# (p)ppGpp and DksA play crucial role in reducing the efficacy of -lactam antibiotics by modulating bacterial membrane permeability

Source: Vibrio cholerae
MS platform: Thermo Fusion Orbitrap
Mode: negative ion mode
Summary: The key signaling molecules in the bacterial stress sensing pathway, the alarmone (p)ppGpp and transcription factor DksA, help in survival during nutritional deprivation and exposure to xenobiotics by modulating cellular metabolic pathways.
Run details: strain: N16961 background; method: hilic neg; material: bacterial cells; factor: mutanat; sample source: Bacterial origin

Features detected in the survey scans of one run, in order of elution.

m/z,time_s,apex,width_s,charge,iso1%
268.984,376,1.8e4,16,-,-
384.996,376,1.5e4,7,-,-
378.228,376,1.0e4,7,-,-
222.968,376,8.1e3,18,-,-
306.050,376,7.7e3,7,-,-
458.962,376,7.2e3,9,-,-
500.023,376,6.8e3,7,-,-
231.032,376,5.2e3,12,-,-
183.103,376,4.6e3,21,-,-
164.039,377,2.8e4,7,-,-
334.952,377,2.3e4,7,-,-
320.110,377,2.2e4,7,-,-
557.009,377,2.2e4,7,-,-
604.070,377,2.1e4,7,-,-
326.989,377,1.5e4,16,-,-
430.932,377,1.3e4,9,-,-
431.036,377,1.1e4,7,-,-
361.067,377,1.1e4,12,-,-
203.067,377,1.0e4,12,-,-
99.009,377,8.3e3,60,-,-
364.945,377,8.0e3,11,-,-
452.914,377,7.0e3,9,-,-
519.052,379,3.3e4,7,-,-
289.033,379,2.3e4,12,-,-
468.888,379,2.2e4,11,-,-
241.012,379,1.8e4,7,-,-
341.026,379,1.6e4,9,-,-
378.981,379,1.1e4,11,-,-
435.983,379,7.5e3,9,-,-
184.986,379,7.2e3,21,-,-
125.035,379,6.8e3,147,-,-
306.939,379,6.6e3,12,-,-
476.959,379,6.6e3,12,-,-
143.035,379,5.9e3,11,-,-
316.981,379,5.8e3,7,-,-
492.932,381,3.8e4,9,-,-
187.109,381,3.6e4,12,-,-
426.022,381,2.7e4,27,-,-
530.888,381,2.6e4,9,-,-
88.988,381,2.4e4,28,-,-
420.022,381,2.1e4,11,-,-
400.007,381,1.9e4,9,-,-
266.071,381,1.9e4,11,-,-
454.977,381,1.7e4,11,-,-
179.056,381,1.6e4,11,-,-
628.865,381,1.5e4,9,-,-
221.067,381,1.4e4,9,-,-
460.028,381,1.4e4,7,-,-
199.001,381,1.1e4,14,-,-
421.006,381,1.0e4,11,-,-
457.978,381,9.4e3,7,-,-
601.139,381,9.4e3,7,-,-
229.023,381,8.7e3,7,-,-
481.989,381,8.2e3,16,-,-
575.019,381,8.0e3,7,-,-
236.957,381,7.4e3,11,-,-
166.023,381,6.6e3,37,-,-
164.957,381,5.5e3,16,-,-
579.966,381,5.5e3,12,-,-
571.916,381,5.0e3,7,-,-
650.847,381,5.0e3,9,-,-
390.294,381,4.7e3,12,-,-
439.086,383,4.5e4,9,-,-
113.035,383,1.6e4,11,-,-
497.984,383,1.4e4,11,-,-
180.088,383,1.3e4,14,-,-
649.101,383,1.3e4,7,-,-
98.974,383,1.2e4,16,-,-
590.910,383,1.2e4,11,-,-
666.822,383,1.1e4,9,-,-
402.995,383,1.0e4,14,-,-
514.914,383,1.0e4,11,-,-
537.063,383,8.7e3,7,-,-
173.093,383,6.4e3,14,-,-
312.026,385,4.5e4,7,-,-
272.066,385,4.3e4,5,-,-
210.065,385,3.8e4,7,-,-
466.812,385,3.3e4,18,-,-
428.857,385,3.2e4,35,-,-
292.924,385,3.2e4,23,-,-
314.906,385,2.4e4,34,-,-
214.892,385,2.4e4,16,-,-
352.862,385,2.4e4,44,-,-
349.982,385,2.2e4,7,-,-
564.790,385,1.7e4,16,-,-
174.947,385,1.4e4,14,-,-
406.791,385,1.1e4,16,-,-
624.727,385,9.9e3,12,-,-
542.724,385,9.7e3,16,-,-
276.950,385,8.4e3,43,-,-
287.981,385,8.2e3,7,-,-
234.901,385,8.2e3,9,-,-
700.722,385,8.1e3,9,-,-
722.704,385,8.0e3,9,-,-
156.925,385,7.6e3,21,-,-
738.678,385,7.4e3,9,-,-
95.025,385,6.9e3,62,-,-
198.918,385,6.7e3,19,-,-
506.766,385,6.7e3,12,-,-
122.072,385,5.9e3,7,-,-
198.017,385,5.7e3,7,-,-
173.118,385,5.4e3,30,-,-
245.033,385,4.5e3,20,-,-
178.973,386,3.8e4,35,-,-
504.768,386,2.5e4,12,-,-
602.745,386,1.7e4,11,-,-
640.702,386,1.4e4,11,-,-
216.928,386,1.4e4,16,-,-
450.839,386,1.3e4,43,-,-
310.021,386,1.3e4,7,-,-
106.041,386,1.2e4,28,-,-
312.869,386,9.8e3,16,-,-
586.772,386,9.4e3,18,-,-
498.161,386,9.1e3,7,-,-
390.817,386,8.4e3,12,-,-
430.855,386,7.6e3,46,-,-
580.699,386,7.6e3,18,-,-
288.825,386,7.4e3,18,-,-
156.001,386,6.2e3,39,-,-
80.917,386,6.1e3,44,-,-
564.724,386,5.8e3,14,-,-
698.660,386,5.8e3,12,-,-
389.168,388,4.1e4,7,-,-
289.116,388,3.1e4,7,-,-
442.768,388,2.5e4,23,-,-
488.794,388,1.6e4,16,-,-
180.931,388,1.6e4,23,-,-
578.701,388,1.5e4,14,-,-
268.879,388,1.2e4,32,-,-
332.878,388,1.2e4,21,-,-
350.825,388,1.0e4,14,-,-
196.945,388,1.0e4,25,-,-
480.724,388,1.0e4,19,-,-
686.159,388,9.2e3,7,-,-
482.722,388,8.5e3,16,-,-
500.727,388,7.0e3,19,-,-
526.750,388,6.9e3,16,-,-
714.634,388,6.1e3,14,-,-
214.012,388,4.8e3,9,-,-
164.021,388,4.7e3,12,-,-
223.082,388,4.4e3,44,-,-
638.657,388,4.4e3,18,-,-
306.835,390,4.8e4,30,-,-
425.081,390,4.6e4,7,-,-
172.899,390,2.6e4,25,-,-
154.928,390,2.3e4,28,-,-
308.833,390,2.2e4,34,-,-
380.768,390,1.8e4,21,-,-
426.794,390,1.6e4,25,-,-
382.765,390,1.4e4,25,-,-
282.791,390,1.3e4,27,-,-
444.766,390,1.3e4,32,-,-
364.794,390,1.1e4,34,-,-
366.791,390,9.2e3,27,-,-
562.727,390,9.0e3,21,-,-
540.745,390,8.7e3,39,-,-
516.701,390,7.3e3,27,-,-
417.322,390,7.3e3,51,-,-
464.750,390,7.2e3,19,-,-
556.654,390,6.9e3,7,-,-
538.683,390,6.2e3,12,-,-
326.111,390,5.6e3,43,-,-
246.950,390,5.5e3,11,-,-
118.918,390,5.1e3,53,-,-
173.082,390,5.0e3,28,-,-
466.747,390,4.9e3,16,-,-
270.877,390,4.8e3,23,-,-
382.886,390,4.7e3,20,-,-
248.174,390,4.5e3,11,-,-
110.899,392,4.6e4,39,-,-
178.072,392,3.8e4,7,-,-
290.861,392,2.4e4,39,-,-
116.928,392,2.3e4,48,-,-
130.957,392,1.3e4,21,-,-
390.901,392,1.0e4,41,-,-
428.792,392,9.1e3,41,-,-
518.698,392,8.8e3,21,-,-
420.721,392,8.0e3,32,-,-
252.905,392,6.9e3,30,-,-
404.747,392,5.4e3,23,-,-
406.950,392,4.5e3,48,-,-
406.810,393,1.5e4,32,-,-
292.859,393,9.9e3,27,-,-
418.724,393,8.8e3,30,-,-
244.835,393,8.7e3,16,-,-
119.947,393,6.9e3,34,-,-
540.680,393,6.8e3,18,-,-
414.841,393,6.8e3,43,-,-
402.750,393,6.1e3,30,-,-
102.957,393,6.0e3,35,-,-
526.769,393,5.9e3,30,-,-
554.656,393,5.2e3,12,-,-
250.133,395,4.6e4,9,-,-
338.989,395,4.2e4,30,-,-
404.812,395,3.0e4,28,-,-
388.838,395,1.9e4,34,-,-
94.925,395,1.7e4,35,-,-
502.790,395,1.3e4,37,-,-
150.002,395,1.2e4,275,-,-
380.225,395,9.0e3,34,-,-
